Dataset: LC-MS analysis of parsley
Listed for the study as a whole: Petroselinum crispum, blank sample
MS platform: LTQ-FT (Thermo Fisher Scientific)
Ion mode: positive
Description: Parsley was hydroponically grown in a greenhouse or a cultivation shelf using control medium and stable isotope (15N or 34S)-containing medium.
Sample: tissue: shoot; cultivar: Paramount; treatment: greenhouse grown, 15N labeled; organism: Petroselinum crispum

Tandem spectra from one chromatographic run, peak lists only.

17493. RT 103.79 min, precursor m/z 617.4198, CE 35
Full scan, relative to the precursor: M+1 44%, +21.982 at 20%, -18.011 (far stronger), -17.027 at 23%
high [25-100%] | 525.4191; 559.5532; 560.5988; 600.5300
mid [5-25%] | 186.0101; 223.2656; 245.1145; 287.3034; 289.7860; 314.2862; 347.3196; 376.3149; 418.4800; 425.2222; 518.4012; 524.2601; 557.8453; 599.6389

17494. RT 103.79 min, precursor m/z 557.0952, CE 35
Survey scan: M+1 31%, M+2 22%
high [25-100%] | 469.1916; 507.3431; 538.4656; 539.3132
mid [5-25%] | 237.1741; 293.2336; 311.3145; 321.3832; 322.2720; 353.2574; 365.1899; 375.3519; 425.3453; 427.2473; 489.2691; 498.9987; 525.1516; 529.5800

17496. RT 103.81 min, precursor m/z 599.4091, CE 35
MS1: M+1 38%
high [25-100%] | 507.3845; 508.3340; 582.4148
mid [5-25%] | 221.1667; 222.2070; 233.1166; 282.1945; 365.3357; 378.2853; 391.3203; 392.3981; 441.5265; 564.5097; 581.4805
low [0-5%] | 207.0950; 237.1541; 442.3281; 546.6021

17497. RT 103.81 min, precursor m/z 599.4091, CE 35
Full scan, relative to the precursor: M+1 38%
high [25-100%] | 508.5771; 509.4572; 583.4716
mid [5-25%] | 221.1165; 222.0770; 223.2268; 353.2869; 378.2355; 392.3818; 393.4495; 443.2653; 507.7271; 521.4693; 527.2778; 565.4048
low [0-5%] | 226.2144; 282.3224; 366.3710

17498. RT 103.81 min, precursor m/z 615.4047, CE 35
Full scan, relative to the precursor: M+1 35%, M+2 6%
high [25-100%] | 286.2736; 523.2883; 557.4813; 597.4011
mid [5-25%] | 189.0137; 221.0118; 233.1827; 281.0995; 283.2013; 297.0002; 349.2326; 359.3737; 377.1498; 421.2704; 501.3657; 527.6091; 541.6923; 567.1348

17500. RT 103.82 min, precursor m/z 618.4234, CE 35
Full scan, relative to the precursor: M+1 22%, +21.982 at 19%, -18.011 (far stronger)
high [25-100%] | 287.3597; 560.3776; 600.5981
mid [5-25%] | 221.1037; 222.1958; 225.1649; 254.2699; 288.1571; 353.3395; 377.9400; 453.4231; 474.4120; 525.3237; 526.4014; 559.2739; 572.6839; 581.8937; 582.6732

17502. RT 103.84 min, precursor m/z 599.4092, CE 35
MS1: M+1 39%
high [25-100%] | 508.5381; 509.4553; 583.3950
mid [5-25%] | 210.1534; 221.1405; 222.0725; 300.2191; 378.2564; 443.3929; 565.3725
low [0-5%] | 360.3983; 365.2582; 367.2021; 392.3937; 491.2980; 521.4946

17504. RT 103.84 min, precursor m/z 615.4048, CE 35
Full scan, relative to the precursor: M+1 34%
high [25-100%] | 523.4631; 524.4166; 598.3900
mid [5-25%] | 221.1495; 222.1296; 224.1439; 233.1815; 248.1396; 270.8697; 286.1831; 287.2818; 299.2413; 312.2424; 378.4324; 442.3750; 506.0558; 557.8709; 580.4987

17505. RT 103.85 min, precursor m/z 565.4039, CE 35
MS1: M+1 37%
high [25-100%] | 473.4092; 507.0488; 507.6830; 509.3508; 547.3563
mid [5-25%] | 193.1148; 209.1311; 271.2297; 277.1046; 305.3323; 337.2454; 385.3664; 409.4282; 427.4262; 465.4726; 505.2722; 548.1822; 550.5553

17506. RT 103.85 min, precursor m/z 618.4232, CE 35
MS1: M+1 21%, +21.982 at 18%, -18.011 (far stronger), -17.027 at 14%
high [25-100%] | 287.2139; 560.4276; 600.4915
mid [5-25%] | 209.0591; 221.2459; 223.2250; 245.9855; 271.0864; 286.3130; 288.2685; 295.3038; 301.2675; 393.3506; 519.1598; 525.4461; 526.5129; 564.2595; 582.3428

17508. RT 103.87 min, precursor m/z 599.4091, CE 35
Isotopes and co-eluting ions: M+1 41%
high [25-100%] | 508.3360; 509.5089; 583.4083
mid [5-25%] | 210.2203; 221.0148; 222.1228; 223.0869; 442.1320; 443.3010; 491.4200; 507.5511; 565.4178
low [0-5%] | 197.1729; 300.1175; 352.2904; 366.2960; 379.3637; 393.3343

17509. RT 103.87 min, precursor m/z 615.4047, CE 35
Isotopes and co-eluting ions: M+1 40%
high [25-100%] | 286.2037; 523.3856; 597.5256
mid [5-25%] | 221.1829; 233.2159; 271.1736; 285.1758; 297.3673; 299.2951; 311.1171; 377.3326; 389.3456; 407.3465; 557.4902; 579.5389
low [0-5%] | 207.2140; 261.2982; 441.3736

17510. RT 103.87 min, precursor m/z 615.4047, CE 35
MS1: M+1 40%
high [25-100%] | 524.4415; 598.4048
mid [5-25%] | 195.1503; 221.1614; 222.1501; 272.1770; 286.2706; 287.2762; 298.3340; 312.3018; 313.3106; 377.4570; 378.4358; 389.2426; 390.4026; 523.4509; 580.4724
low [0-5%] | 225.1935

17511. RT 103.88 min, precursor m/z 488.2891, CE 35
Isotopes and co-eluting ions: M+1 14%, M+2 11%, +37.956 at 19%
high [25-100%] | 221.1026; 251.0955
mid [5-25%] | 163.1138; 206.9600; 295.0380; 338.8592; 381.1367
low [0-5%] | 147.0320

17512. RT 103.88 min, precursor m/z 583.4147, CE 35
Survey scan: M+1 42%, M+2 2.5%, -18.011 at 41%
high [25-100%] | 565.6136; 566.4530
mid [5-25%] | 201.1164; 208.8194; 301.1605; 343.3688; 371.4117; 376.1313; 394.4839; 404.3961; 491.5291; 492.3458; 510.2328; 524.4923; 528.5327; 548.4500; 567.3952; 569.4492

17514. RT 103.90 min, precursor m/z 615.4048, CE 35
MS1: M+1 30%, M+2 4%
high [25-100%] | 221.2045; 286.2924; 523.3390; 524.4604; 598.4774
mid [5-25%] | 222.1162; 233.2027; 285.2039; 287.2677; 312.2186; 313.1978; 379.3804; 390.3557; 506.4410; 510.2637; 542.4852; 562.5056; 580.3578

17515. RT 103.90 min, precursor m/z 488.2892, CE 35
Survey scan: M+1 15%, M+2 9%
high [25-100%] | 221.1063; 251.0211
mid [5-25%] | 146.8997; 163.1178; 206.9769; 338.8458; 380.9112
low [0-5%] | 294.9578

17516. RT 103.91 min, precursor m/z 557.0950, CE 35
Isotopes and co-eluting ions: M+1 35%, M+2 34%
high [25-100%] | 321.9270; 538.2311; 539.2561
mid [5-25%] | 176.9839; 239.1104; 251.2344; 312.8585; 348.9683; 358.4027; 383.2910; 384.1295; 457.4292; 461.3189; 471.5414; 499.3056; 507.6793; 513.5218; 523.7368

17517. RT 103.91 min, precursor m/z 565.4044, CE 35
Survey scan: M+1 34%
high [25-100%] | 221.0727; 275.0601; 311.3501; 357.3011; 385.4171; 386.2256; 473.4550; 474.3189; 493.2914; 507.4288; 508.3432; 509.4857; 510.4266; 547.4694; 548.3831; 549.4395
mid [5-25%] | 273.2131; 506.6937

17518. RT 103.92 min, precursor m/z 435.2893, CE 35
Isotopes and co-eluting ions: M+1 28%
high [25-100%] | 167.1311; 199.0597; 218.8695; 296.2273; 322.7389; 418.3474
mid [5-25%] | 195.0439; 213.2134; 242.2797; 260.0090; 313.2445; 391.0513

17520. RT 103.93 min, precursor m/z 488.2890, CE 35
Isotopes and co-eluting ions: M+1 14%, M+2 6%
high [25-100%] | 221.0306; 251.0075
mid [5-25%] | 147.0851; 163.0582; 206.9735; 338.7091; 380.4518; 381.1356
low [0-5%] | 294.9974

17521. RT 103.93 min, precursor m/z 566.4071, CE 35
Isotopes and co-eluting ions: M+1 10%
high [25-100%] | 221.2278; 311.2413; 473.3865; 474.4381; 507.2826; 508.4296; 509.4991; 510.4149; 547.4644; 548.4598
mid [5-25%] | 181.0745; 185.0652; 271.0591; 312.1915; 357.3732; 358.1930; 371.0870; 372.3018

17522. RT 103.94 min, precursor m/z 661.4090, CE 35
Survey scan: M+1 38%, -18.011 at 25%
high [25-100%] | 382.3065; 437.3444; 569.2601; 597.3792; 615.4636; 643.4647
mid [5-25%] | 207.2562; 221.1722; 232.9908; 247.2592; 286.1614; 287.3015; 312.2890; 329.1062; 345.2101; 411.2064; 523.2329; 601.4822

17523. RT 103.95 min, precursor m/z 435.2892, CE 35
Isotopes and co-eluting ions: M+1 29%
high [25-100%] | 296.3358; 377.4067; 418.4429
mid [5-25%] | 162.0882; 166.9095; 181.2125; 194.1149; 204.9495; 287.7921; 299.1771; 300.0103; 310.2676; 352.1130; 353.2593; 378.4206; 406.2431; 417.3439; 421.2744

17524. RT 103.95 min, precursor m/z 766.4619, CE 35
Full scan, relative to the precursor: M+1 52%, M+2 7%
high [25-100%] | 277.1414; 278.2468; 292.9114; 336.9592; 337.8970; 354.1767; 355.2147; 362.6730; 363.9459; 407.4214
mid [5-25%] | 232.9613; 234.2867; 381.1151; 450.9388; 471.0051; 693.1636; 707.4638; 749.4022

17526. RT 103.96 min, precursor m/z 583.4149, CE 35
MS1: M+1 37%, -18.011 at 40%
high [25-100%] | 491.4161; 565.3644
mid [5-25%] | 207.1874; 221.1461; 247.1981; 301.1990; 375.2127; 385.3862; 509.2266; 527.4432; 547.6187
low [0-5%] | 249.2041; 275.2803; 289.2610; 349.3220; 490.3494

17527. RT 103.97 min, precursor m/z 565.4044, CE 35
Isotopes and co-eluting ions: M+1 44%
high [25-100%] | 197.1076; 221.1725; 273.3043; 275.0650; 311.2890; 329.2513; 357.3688; 385.4253; 473.3546; 474.5205; 506.2732; 507.3672; 508.3102; 509.4182; 510.4741; 547.4142; 548.4239; 549.3233

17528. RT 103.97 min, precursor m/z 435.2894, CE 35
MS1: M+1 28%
high [25-100%] | 127.9007; 250.2093; 278.2718; 306.2650; 336.2609; 376.1611; 378.2512; 406.2979; 417.4690; 418.6534; 421.4922
mid [5-25%] | 130.0157; 245.2549; 271.2177; 290.0380; 363.1115; 394.4756; 400.8673

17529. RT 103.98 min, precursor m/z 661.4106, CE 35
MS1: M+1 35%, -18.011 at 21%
high [25-100%] | 345.2189; 382.2336; 437.3704; 597.4219; 615.3987
mid [5-25%] | 207.0383; 221.1088; 247.1887; 286.2014; 287.2454; 302.2349; 313.3054; 411.2589; 523.4385; 569.4769; 579.4637; 601.3419; 643.4591

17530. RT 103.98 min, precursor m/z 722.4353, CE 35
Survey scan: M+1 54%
high [25-100%] | 233.0079; 235.1049; 277.1025; 320.8605; 406.8664; 450.9148
mid [5-25%] | 221.0651; 248.9264; 265.0297; 266.1828; 308.9817; 364.7669; 450.1364; 558.0453; 661.3317; 662.5654; 703.6013; 704.6817

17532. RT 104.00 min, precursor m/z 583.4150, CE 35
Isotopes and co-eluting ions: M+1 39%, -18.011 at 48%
high [25-100%] | 491.4278; 564.9042; 565.5635
mid [5-25%] | 207.1654; 209.1867; 221.1446; 237.1787; 301.2703; 357.2865; 365.3604; 375.3746; 385.4222; 403.3941; 509.4057; 527.4612; 547.5284
low [0-5%] | 297.2903; 374.3449

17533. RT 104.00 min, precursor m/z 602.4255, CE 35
high [25-100%] | 509.3604; 510.4763; 584.3613
mid [5-25%] | 222.0890; 223.2235; 393.3893; 443.4586; 566.3797; 582.5576
low [0-5%] | 203.1186; 237.0714; 380.3594; 420.2514; 444.3986; 492.4135; 508.1962; 548.3698

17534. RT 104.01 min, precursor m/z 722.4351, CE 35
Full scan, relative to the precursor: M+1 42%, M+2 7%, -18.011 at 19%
high [25-100%] | 233.0906; 277.0379; 406.9966; 450.8301
mid [5-25%] | 221.1457; 234.9913; 248.9953; 265.0861; 266.1785; 292.9855; 309.1406; 320.9984; 365.1434; 449.9189; 514.0139; 558.1736; 703.3719; 704.5305

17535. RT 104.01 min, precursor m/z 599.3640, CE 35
high [25-100%] | 507.3515; 581.3611
mid [5-25%] | 221.2060; 281.2154; 377.3586; 391.2191; 441.4047; 563.4565
low [0-5%] | 209.2295; 233.0866; 364.4202

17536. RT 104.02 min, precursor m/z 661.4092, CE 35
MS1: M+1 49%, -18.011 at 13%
high [25-100%] | 437.2824; 597.5014; 615.3460; 643.4958
mid [5-25%] | 221.1884; 247.2269; 286.1568; 287.0858; 289.1934; 302.2586; 345.3284; 382.3305; 411.2793; 523.6097; 569.3538; 600.6395; 601.5217; 642.5971

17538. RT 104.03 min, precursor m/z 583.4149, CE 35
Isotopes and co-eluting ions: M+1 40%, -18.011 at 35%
high [25-100%] | 565.4991
mid [5-25%] | 207.1970; 221.0735; 357.2109; 375.4143; 403.3196; 491.4189; 509.3600; 527.3877; 547.3976; 564.5103
low [0-5%] | 277.1948; 287.2206; 291.1813; 301.2403; 333.2313; 385.1926; 490.4064

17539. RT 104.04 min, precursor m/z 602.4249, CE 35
high [25-100%] | 509.3817; 510.4268; 584.4021
mid [5-25%] | 222.1614; 223.1389; 380.4233; 390.3966; 443.2919; 444.3776; 508.2903; 522.3260; 544.3358; 546.4186; 566.4586; 582.5773
low [0-5%] | 221.1645; 496.3785; 518.4555

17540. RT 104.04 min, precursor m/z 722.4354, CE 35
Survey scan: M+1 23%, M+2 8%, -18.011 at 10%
high [25-100%] | 221.0316; 233.0359; 234.9896; 277.1095; 321.0100; 406.9156; 450.9695
mid [5-25%] | 229.0649; 248.9327; 264.8551; 266.0482; 293.0829; 309.0475; 364.8235; 406.2104; 514.1259; 558.1195; 661.4074

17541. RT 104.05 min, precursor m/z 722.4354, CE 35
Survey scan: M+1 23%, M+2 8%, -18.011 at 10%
high [25-100%] | 232.9769; 235.1623; 277.0331; 406.8997; 408.0226; 450.7974
mid [5-25%] | 221.0640; 234.0854; 248.9083; 265.0274; 266.1154; 278.1088; 292.9200; 321.1693; 363.1185; 364.9215; 406.1208; 451.9056

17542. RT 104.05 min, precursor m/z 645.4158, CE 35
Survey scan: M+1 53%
high [25-100%] | 443.4802; 505.2533; 543.2595; 587.3127; 601.2020; 626.8171; 627.5164
mid [5-25%] | 386.3327; 391.4170; 462.9999; 487.7587; 525.0883; 556.8316; 559.3059; 583.3283; 586.6018; 601.9193; 628.4164

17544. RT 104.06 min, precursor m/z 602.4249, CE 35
high [25-100%] | 509.4065; 510.4435; 584.4257
mid [5-25%] | 210.1279; 221.1530; 222.1093; 223.1878; 233.1820; 353.3901; 367.3841; 380.2511; 392.3544; 444.3636; 492.3315; 496.3463; 508.7278; 544.5767; 566.4136

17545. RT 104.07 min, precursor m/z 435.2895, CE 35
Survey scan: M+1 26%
high [25-100%] | 231.1860; 377.2585; 389.2798; 399.3962; 417.4374; 420.2417
mid [5-25%] | 234.2955; 309.3282; 348.3744; 351.2264; 366.1926; 371.4495; 375.4461; 393.1148; 407.3565; 408.3641; 416.4923; 421.1754

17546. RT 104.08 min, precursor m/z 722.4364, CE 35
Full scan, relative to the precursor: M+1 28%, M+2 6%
high [25-100%] | 232.9658; 277.0152; 292.8725; 406.9742; 450.9272
mid [5-25%] | 221.1259; 235.0388; 248.9366; 266.1386; 278.1165; 310.0715; 320.9421; 363.2319; 365.2465; 408.1506; 450.2039; 514.2385; 705.3807

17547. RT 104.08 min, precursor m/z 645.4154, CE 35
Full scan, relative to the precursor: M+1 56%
high [25-100%] | 557.4121; 587.5276; 600.9599; 626.8677; 627.5150
mid [5-25%] | 221.1933; 407.3306; 441.3593; 510.6519; 513.1204; 521.6110; 583.5438; 585.1982; 586.4951; 599.3622; 607.8997; 609.7292; 617.4490

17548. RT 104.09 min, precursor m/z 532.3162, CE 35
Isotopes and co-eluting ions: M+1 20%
high [25-100%] | 206.9742; 251.0221
mid [5-25%] | 162.9770; 191.0099; 262.9092; 294.7360; 351.0145; 395.3542; 424.8964; 473.5739; 474.5450; 513.6119; 514.6118
low [0-5%] | 219.1547; 443.4202

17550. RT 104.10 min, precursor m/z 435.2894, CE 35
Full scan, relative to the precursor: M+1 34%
high [25-100%] | 376.9407; 391.2948; 417.2893
mid [5-25%] | 151.0767; 179.1655; 195.1298; 221.2409; 245.3036; 279.2518; 293.2614; 295.1360; 301.2481; 325.3580; 349.2554; 373.7085; 379.3526; 418.3425; 420.4650

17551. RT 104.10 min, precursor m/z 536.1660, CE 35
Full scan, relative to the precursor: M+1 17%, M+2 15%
high [25-100%] | 281.0255; 502.9316; 518.8369
mid [5-25%] | 298.8970; 475.3514; 517.4145
low [0-5%] | 477.4584

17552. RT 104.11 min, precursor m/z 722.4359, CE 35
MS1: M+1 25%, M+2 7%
high [25-100%] | 277.0061; 292.8257; 406.9072; 450.8798
mid [5-25%] | 221.1378; 233.0204; 235.0001; 248.8345; 266.0471; 278.1298; 293.9178; 310.1411; 320.6729; 362.9872; 364.0594; 407.9283; 558.3119; 705.3433

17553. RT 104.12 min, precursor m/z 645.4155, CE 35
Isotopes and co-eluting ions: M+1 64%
high [25-100%] | 557.3178; 587.5347; 599.6156; 601.5475; 627.4736
mid [5-25%] | 431.3682; 491.5062; 541.5256; 543.6913; 555.3541; 556.3843; 581.2863; 583.6373; 585.5451; 600.4570; 613.2856; 618.0775; 628.2000

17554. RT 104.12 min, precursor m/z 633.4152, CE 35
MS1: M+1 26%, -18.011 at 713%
high [25-100%] | 545.2844; 575.1563; 615.4537
mid [5-25%] | 269.3101; 283.2331; 361.2982; 367.1884; 373.3380; 461.8720; 503.4723; 515.1177; 517.4852; 539.3810; 571.5771; 573.5488; 587.7025; 589.9276; 597.5064

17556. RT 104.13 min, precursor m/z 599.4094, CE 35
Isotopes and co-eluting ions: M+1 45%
high [25-100%] | 507.4159; 581.3665
mid [5-25%] | 209.1280; 221.1150; 281.2145; 377.3870; 391.2410; 441.2925; 563.3690
low [0-5%] | 299.3219; 364.3711; 415.1746

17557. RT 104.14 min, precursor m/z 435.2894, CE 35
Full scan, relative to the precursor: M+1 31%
high [25-100%] | 207.2388; 319.2819; 325.3516; 335.2554; 377.4496; 390.2618; 398.7619; 417.2001; 420.2121
mid [5-25%] | 276.8982; 291.0901; 296.3412; 343.2220; 361.2592; 374.7144; 399.6535; 407.4482; 419.2838

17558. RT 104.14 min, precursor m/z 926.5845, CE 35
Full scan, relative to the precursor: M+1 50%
high [25-100%] | 507.0656; 612.9044; 628.7093; 643.5445; 780.7728; 826.9195; 838.8787; 851.8043; 877.9881; 880.5054; 897.0071

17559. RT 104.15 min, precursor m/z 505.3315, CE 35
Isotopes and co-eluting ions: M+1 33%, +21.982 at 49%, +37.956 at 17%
high [25-100%] | 269.3153; 417.3242; 445.4485; 447.3925; 487.3360
mid [5-25%] | 217.1449; 271.0814; 281.1341; 282.8414; 299.1320; 371.0468; 387.4314; 391.2791; 431.2982; 443.4160; 446.4053; 469.2806; 475.3831

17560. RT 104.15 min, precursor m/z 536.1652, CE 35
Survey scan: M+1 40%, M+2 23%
high [25-100%] | 281.0317; 502.9268; 518.8981
mid [5-25%] | 475.3962; 477.3619; 517.4157

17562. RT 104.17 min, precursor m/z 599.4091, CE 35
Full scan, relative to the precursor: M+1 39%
high [25-100%] | 507.3494; 581.4192
mid [5-25%] | 207.1266; 209.1661; 221.2144; 281.2095; 364.2383; 373.3287; 377.2051; 391.2115; 441.3244; 563.4889
low [0-5%] | 233.1526; 299.2303; 489.4095; 493.4180

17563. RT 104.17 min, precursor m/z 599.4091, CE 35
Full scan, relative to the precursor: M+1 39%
high [25-100%] | 507.5230; 508.4421; 582.4656
mid [5-25%] | 209.0746; 221.2153; 222.2534; 377.2917; 378.4062; 391.4108; 392.4349; 442.4142; 526.4223; 564.2657; 581.5224
low [0-5%] | 274.2966; 299.2821; 360.3255; 420.4140

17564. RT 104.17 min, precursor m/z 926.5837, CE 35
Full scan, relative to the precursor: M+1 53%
high [25-100%] | 357.1658; 530.6355; 578.4316; 592.5305; 787.3583; 824.2068; 868.8951; 908.5202

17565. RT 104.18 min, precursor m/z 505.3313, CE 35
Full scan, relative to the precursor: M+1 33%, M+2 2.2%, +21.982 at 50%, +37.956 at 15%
high [25-100%] | 217.1303; 269.2335; 271.1971; 487.2398
mid [5-25%] | 149.0922; 219.1091; 253.2347; 267.1993; 353.1898; 371.1841; 387.2874; 389.2910; 393.2068; 405.3749; 431.2387; 445.3313; 447.3966; 469.3577

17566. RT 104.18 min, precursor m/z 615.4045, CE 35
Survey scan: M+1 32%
high [25-100%] | 529.5289; 559.5898; 573.4437; 599.5083
mid [5-25%] | 275.1898; 389.3385; 391.1711; 430.8984; 443.2418; 445.4819; 447.4549; 455.6605; 545.3391; 555.6794; 557.3593; 558.7772; 571.8414; 581.4572
